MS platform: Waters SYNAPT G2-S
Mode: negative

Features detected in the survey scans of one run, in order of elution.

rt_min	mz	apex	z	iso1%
5.61	381.028	3.5e2	-	-
5.61	475.127	3.3e2	-	-
5.63	242.140	4.8e3	1	14
5.63	407.009	4.1e3	1	22
5.63	116.035	1.9e3	-	-
5.63	345.157	7.3e2	-	-
5.63	362.090	6.2e2	-	-
5.63	204.982	4.0e2	-	-
5.63	227.038	3.7e2	-	-
5.63	621.112	3.7e2	-	-
5.64	397.149	3.0e3	-	-
5.64	196.098	2.2e3	-	-
5.64	281.140	1.8e3	1	19
5.64	252.043	1.5e3	-	-
5.64	301.073	1.4e3	-	-
5.64	447.132	1.4e3	-	-
5.64	445.078	1.0e3	-	-
5.64	453.176	9.5e2	-	-
5.64	468.954	3.7e2	-	-
5.64	352.001	3.4e2	-	-
5.64	469.115	3.3e2	-	-
5.66	358.134	4.7e3	1	24
5.66	267.066	2.7e3	1	13
5.66	413.183	1.5e3	-	-
5.66	563.050	9.9e2	-	-
5.66	373.148	5.8e2	-	-
5.66	187.098	4.8e2	-	-
5.66	146.962	3.6e2	-	-
5.66	227.039	3.6e2	-	-
5.66	495.224	3.3e2	-	-
5.68	339.043	2.0e3	1	31
5.68	543.047	1.1e3	-	-
5.68	335.014	9.5e2	-	-
5.68	254.140	9.2e2	-	-
5.68	387.204	8.2e2	-	-
5.68	452.197	7.6e2	-	-
5.68	471.092	7.1e2	-	-
5.68	306.995	6.2e2	-	-
5.68	307.167	5.1e2	-	-
5.68	433.117	4.8e2	-	-
5.71	343.119	2.3e3	-	-
5.71	318.064	2.0e3	-	-
5.71	280.119	1.9e3	-	-
5.71	266.101	1.8e3	-	-
5.71	166.087	1.5e3	-	-
5.71	415.191	1.4e3	-	-
5.71	401.146	1.1e3	-	-
5.71	299.187	1.0e3	-	-
5.71	547.080	6.3e2	-	-
5.71	305.016	4.9e2	-	-
5.71	475.091	4.6e2	-	-
5.72	199.098	4.3e3	1	13
5.72	221.080	2.8e3	-	-
5.72	285.040	2.3e3	-	-
5.72	371.081	1.0e3	-	-
5.72	328.072	9.6e2	-	-
5.72	349.166	7.2e2	-	-
5.72	529.069	4.8e2	-	-
5.72	436.165	3.4e2	-	-
5.74	463.126	4.8e3	-	-
5.74	241.144	3.3e3	-	-
5.74	287.186	3.3e3	-	-
5.74	339.037	2.0e3	1	31
5.74	343.213	1.4e3	-	-
5.74	307.117	1.1e3	-	-
5.74	297.171	8.3e2	-	-
5.74	185.118	8.0e2	-	-
5.74	341.209	7.9e2	-	-
5.74	495.227	7.8e2	-	-
5.74	266.141	6.5e2	-	-
5.74	137.024	4.6e2	-	-
5.74	283.264	3.6e2	-	-
5.74	637.145	3.4e2	-	-
5.76	245.140	3.6e3	1	19
5.76	473.111	1.8e3	-	-
5.76	441.215	9.2e2	-	-
5.76	251.129	9.0e2	-	-
5.76	575.272	8.7e2	-	-
5.76	573.130	4.0e2	-	-
5.76	487.185	3.9e2	-	-
5.78	385.151	3.2e3	-	-
5.78	371.135	2.8e3	-	-
5.78	455.155	2.1e3	-	-
5.78	349.202	2.0e3	-	-
5.78	507.117	1.4e3	-	-
5.78	181.054	1.1e3	-	-
5.78	361.203	5.8e2	-	-
5.78	409.148	4.7e2	-	-
5.78	486.088	4.6e2	-	-
5.78	197.119	4.0e2	-	-
5.78	555.044	3.8e2	-	-
5.78	456.991	3.4e2	-	-
5.79	429.214	3.5e3	1	27
5.79	443.193	2.2e3	1	25
5.79	459.226	2.1e3	-	-
5.79	222.077	1.4e3	-	-
5.79	439.163	1.4e3	-	-
5.79	337.004	7.4e2	-	-
5.79	357.104	6.0e2	-	-
5.79	459.186	3.5e2	-	-
5.81	363.167	5.3e3	-	-
5.81	362.164	1.7e3	-	-
5.81	373.150	1.2e3	-	-
5.81	275.006	1.0e3	-	-
5.81	301.148	9.9e2	-	-
5.81	243.124	8.6e2	-	-
5.81	164.071	8.5e2	-	-
5.81	397.149	8.5e2	-	-
5.81	1105.546	4.9e2	1	89
5.81	374.163	4.6e2	-	-
5.81	497.077	4.5e2	-	-
5.81	365.164	4.0e2	-	-
5.81	223.062	3.4e2	-	-
5.81	386.164	3.3e2	-	-
5.83	271.155	2.2e3	1	29
5.83	525.156	2.2e3	1	32
5.83	550.235	1.4e3	-	-
5.83	295.130	9.5e2	-	-
5.83	255.160	9.5e2	-	-
5.83	555.120	6.9e2	-	-
5.83	219.107	6.2e2	-	-
5.83	162.023	6.2e2	-	-
5.83	480.101	4.9e2	-	-
5.84	432.225	4.9e3	1	30
5.84	677.304	1.6e3	-	-
5.84	423.168	1.5e3	-	-
5.84	429.177	1.1e3	-	-
5.84	833.347	1.1e3	-	-
5.84	655.308	9.5e2	-	-
5.84	332.154	9.5e2	-	-
5.84	361.188	8.5e2	-	-
5.84	263.129	7.3e2	-	-
5.84	340.123	7.1e2	-	-
5.84	292.122	6.9e2	-	-
5.84	555.051	4.8e2	-	-
5.84	384.149	3.7e2	-	-
5.86	404.175	3.2e3	1	25
5.86	491.121	3.0e3	-	-
5.86	285.080	2.9e3	1	18
5.86	553.104	2.0e3	1	36
5.86	431.230	1.7e3	-	-
5.86	401.146	1.1e3	-	-
5.86	367.177	1.1e3	-	-
5.86	225.113	8.3e2	-	-
5.86	253.145	7.4e2	-	-
5.86	461.240	6.5e2	-	-
5.86	363.150	6.5e2	-	-
5.86	406.190	5.7e2	-	-
5.86	455.193	5.0e2	-	-
5.86	395.044	4.7e2	-	-
5.86	257.046	4.4e2	-	-
5.86	297.138	3.7e2	-	-
5.89	245.140	4.8e3	-	-
5.89	477.142	2.3e3	-	-
5.89	441.181	2.2e3	-	-
5.89	239.069	2.0e3	-	-
5.89	463.164	2.0e3	-	-
5.89	287.150	1.7e3	-	-
5.89	285.066	1.6e3	-	-
5.89	321.064	1.6e3	-	-
5.89	486.180	1.2e3	-	-
5.89	301.039	9.9e2	-	-
5.89	343.045	9.8e2	-	-
5.89	427.199	8.7e2	-	-
5.89	351.993	8.4e2	-	-
5.89	213.113	7.1e2	-	-
5.89	417.120	6.8e2	-	-
5.89	607.134	4.5e2	-	-
5.89	398.075	4.0e2	-	-
5.91	413.182	2.6e3	1	17
5.91	283.062	2.3e3	-	-
5.91	801.338	2.1e3	1	47
5.91	417.213	2.0e3	1	35
5.91	797.160	1.7e3	1	58
5.91	321.092	1.6e3	-	-
5.91	369.120	1.4e3	-	-
5.91	589.116	1.4e3	-	-
5.91	385.188	1.2e3	-	-
5.91	725.351	1.1e3	-	-
5.91	413.219	1.1e3	-	-
5.91	475.091	7.6e2	-	-
5.91	449.109	7.5e2	-	-
5.91	577.122	7.3e2	-	-
5.91	268.038	6.2e2	-	-
5.91	510.239	5.4e2	-	-
5.91	423.076	5.3e2	-	-
5.91	302.107	5.0e2	-	-
5.91	473.147	4.7e2	-	-
5.91	348.147	4.5e2	-	-
5.91	471.089	3.6e2	-	-
5.92	427.162	5.1e3	-	-
5.92	508.224	2.8e3	-	-
5.92	363.203	1.9e3	-	-
5.92	403.198	1.6e3	-	-
5.92	390.196	1.3e3	-	-
5.92	211.098	1.2e3	-	-
5.92	251.096	9.7e2	-	-
5.92	387.128	9.2e2	-	-
5.92	378.160	8.6e2	-	-
5.92	227.129	8.4e2	-	-
5.92	379.086	8.2e2	-	-
5.92	525.236	5.1e2	-	-
5.92	325.128	4.6e2	-	-
5.92	527.106	4.1e2	-	-
5.92	395.009	3.7e2	-	-
5.92	335.153	3.5e2	-	-
5.92	399.202	3.5e2	-	-
5.94	353.104	5.5e3	-	-
5.94	284.151	4.2e3	-	-
5.94	242.140	3.9e3	-	-
5.94	351.018	2.8e3	1	18
5.94	445.245	2.8e3	-	-
5.94	407.175	2.1e3	-	-
5.94	367.050	1.9e3	1	15
5.94	318.138	1.1e3	-	-
5.94	392.993	1.0e3	-	-
5.94	265.145	8.1e2	-	-
5.94	399.165	7.8e2	-	-
5.94	555.044	6.0e2	-	-
5.94	300.092	5.6e2	-	-
5.94	379.176	5.0e2	-	-
5.94	542.035	4.4e2	-	-
5.94	555.108	4.2e2	-	-
5.94	211.134	3.9e2	-	-
5.96	175.025	5.0e3	-	-
5.96	387.166	3.5e3	-	-
5.96	332.118	2.5e3	-	-
5.96	526.039	1.5e3	-	-
5.96	271.061	1.4e3	-	-
5.96	397.097	1.3e3	-	-
5.96	345.156	1.2e3	-	-
5.96	589.253	9.3e2	-	-
5.96	281.103	7.9e2	-	-
5.96	399.168	7.1e2	-	-
5.96	1119.562	6.6e2	-	-
5.96	392.121	5.4e2	-	-
5.96	493.135	4.0e2	-	-
5.98	303.218	3.4e3	-	-
5.98	677.305	3.4e3	2	98
5.98	250.112	3.3e3	1	14
5.98	373.187	2.7e3	1	16
5.98	654.303	1.9e3	2	68
5.98	453.178	1.8e3	-	-
5.98	367.013	1.8e3	-	-
5.98	113.024	1.8e3	-	-
5.98	472.221	1.4e3	-	-
5.98	425.182	9.4e2	-	-
5.98	527.047	8.8e2	-	-
5.98	464.126	6.7e2	-	-
5.98	391.150	5.6e2	-	-
5.98	247.100	4.5e2	-	-
5.98	331.133	3.7e2	-	-
5.99	388.179	5.4e3	1	35
5.99	267.124	3.9e3	-	-
5.99	155.108	2.2e3	-	-
5.99	299.056	2.2e3	-	-
5.99	364.180	1.9e3	-	-
5.99	240.124	1.4e3	-	-
5.99	359.172	1.3e3	-	-
5.99	197.996	1.2e3	-	-
5.99	669.308	1.2e3	2	93
5.99	397.188	1.0e3	-	-
5.99	313.166	8.8e2	-	-
5.99	183.102	6.9e2	-	-
5.99	315.181	6.5e2	-	-
5.99	547.018	6.3e2	-	-
5.99	443.229	6.0e2	-	-
5.99	473.233	5.9e2	-	-
5.99	444.170	5.4e2	-	-
5.99	330.137	4.9e2	-	-
5.99	369.157	4.3e2	-	-
5.99	264.009	3.7e2	-	-
6.01	346.134	5.7e3	1	23
6.01	281.140	3.7e3	1	20
6.01	285.171	1.9e3	-	-
6.01	401.182	1.8e3	-	-
6.01	199.134	1.7e3	-	-
6.01	197.154	1.3e3	-	-
6.01	455.190	1.2e3	-	-
6.01	541.031	9.2e2	-	-
6.01	199.098	8.7e2	-	-
6.01	284.034	8.3e2	-	-
6.01	288.127	8.2e2	-	-
6.01	229.144	7.5e2	-	-
6.01	486.183	7.3e2	-	-
6.01	461.111	6.4e2	-	-
6.01	193.035	6.3e2	-	-
6.01	272.065	4.1e2	-	-
6.01	445.081	4.0e2	-	-
6.01	327.218	4.0e2	-	-
6.01	499.178	3.9e2	-	-
6.01	283.118	3.4e2	-	-
6.03	495.225	5.7e3	1	21
6.03	198.113	4.2e3	-	-
6.03	409.187	4.0e3	-	-
6.03	200.129	2.3e3	1	15
6.03	463.126	2.1e3	-	-
6.03	268.156	2.0e3	-	-
6.03	342.137	1.8e3	1	28
6.03	513.072	1.8e3	1	31
6.03	269.139	1.2e3	-	-
6.03	291.090	1.1e3	-	-
6.03	267.161	9.9e2	-	-
6.03	1135.559	8.5e2	-	-
6.03	297.135	7.2e2	-	-
6.03	353.034	6.6e2	-	-
6.03	411.166	6.1e2	-	-
6.03	344.155	5.9e2	-	-
6.03	559.113	5.1e2	-	-
6.03	266.143	4.8e2	-	-
6.03	293.139	3.8e2	-	-
6.04	229.018	3.9e3	-	-
6.04	263.005	3.3e3	-	-
6.04	285.041	3.1e3	-	-
6.04	245.049	2.9e3	-	-
6.04	351.055	2.9e3	1	22
6.04	432.225	2.0e3	-	-
6.04	241.087	2.0e3	-	-
6.04	440.994	1.3e3	-	-
6.04	341.124	1.3e3	-	-
6.04	379.014	1.1e3	-	-
6.04	135.045	1.1e3	-	-
6.04	283.155	9.4e2	-	-
6.04	304.123	8.5e2	-	-
6.04	319.050	8.4e2	-	-
6.04	121.029	7.3e2	-	-
6.04	295.155	6.4e2	-	-
6.04	371.172	5.4e2	-	-
6.04	309.135	4.5e2	-	-
6.07	375.203	2.4e3	-	-
6.07	431.229	2.4e3	-	-
6.07	459.223	1.8e3	-	-
6.07	116.035	1.7e3	-	-
6.07	509.165	1.3e3	-	-
6.07	386.166	1.3e3	-	-
6.07	512.254	1.2e3	-	-
6.07	343.026	1.1e3	-	-
6.07	377.182	8.0e2	-	-
6.07	393.065	7.0e2	-	-
6.07	299.185	4.8e2	-	-
6.09	507.152	2.0e3	-	-
6.09	457.208	1.9e3	1	37
6.09	270.171	1.5e3	-	-
6.11	698.309	3.2e3	-	-
6.12	439.192	2.2e3	-	-
6.12	438.927	2.0e3	-	-
6.12	439.002	1.4e3	-	-
6.12	438.850	1.3e3	-	-
6.12	459.382	7.4e2	-	-
6.12	435.075	7.1e2	-	-
6.14	438.967	2.6e3	3	41
6.14	213.113	2.6e3	-	-
6.14	439.070	1.6e3	-	-
6.14	439.170	1.6e3	-	-
6.14	438.943	1.6e3	-	-
6.14	438.821	1.5e3	-	-
6.14	439.104	1.4e3	-	-
6.14	438.748	1.3e3	3	64
6.14	438.801	1.3e3	2	83
6.14	690.263	1.2e3	-	-
6.14	438.898	1.1e3	3	120
6.14	438.598	9.9e2	-	-
6.14	438.693	9.7e2	3	122
6.14	445.082	9.4e2	-	-
6.14	690.521	8.8e2	-	-
6.14	438.774	8.6e2	-	-
6.14	909.479	8.4e2	3	89
6.14	441.213	8.3e2	-	-
6.14	439.039	8.1e2	-	-
6.14	438.762	7.9e2	-	-
6.14	690.173	7.6e2	2	95
6.14	438.629	7.5e2	-	-
6.14	690.153	6.3e2	3	102
6.14	909.702	6.1e2	-	-
6.14	909.866	5.9e2	-	-
6.16	439.053	1.4e3	-	-
6.16	239.092	1.3e3	-	-
6.16	910.162	9.2e2	-	-
6.16	437.976	8.9e2	-	-
6.16	690.361	8.7e2	-	-
6.16	690.195	8.5e2	-	-
6.16	437.734	8.5e2	-	-
6.16	439.395	8.3e2	-	-
6.16	690.282	8.1e2	-	-
6.16	690.077	7.1e2	-	-
6.16	909.445	7.0e2	3	129
6.16	439.453	6.1e2	-	-
6.16	689.009	5.9e2	-	-
6.18	387.203	5.4e3	-	-
6.18	489.104	1.2e3	-	-
6.18	438.061	1.1e3	-	-
6.18	439.341	9.1e2	-	-
6.18	437.808	8.9e2	-	-
6.18	437.943	8.7e2	-	-
6.18	438.735	8.4e2	-	-
6.18	437.928	7.5e2	-	-
6.18	437.895	7.0e2	-	-
6.18	458.143	4.4e2	-	-
6.19	438.175	7.4e2	-	-
6.21	381.159	4.4e3	-	-
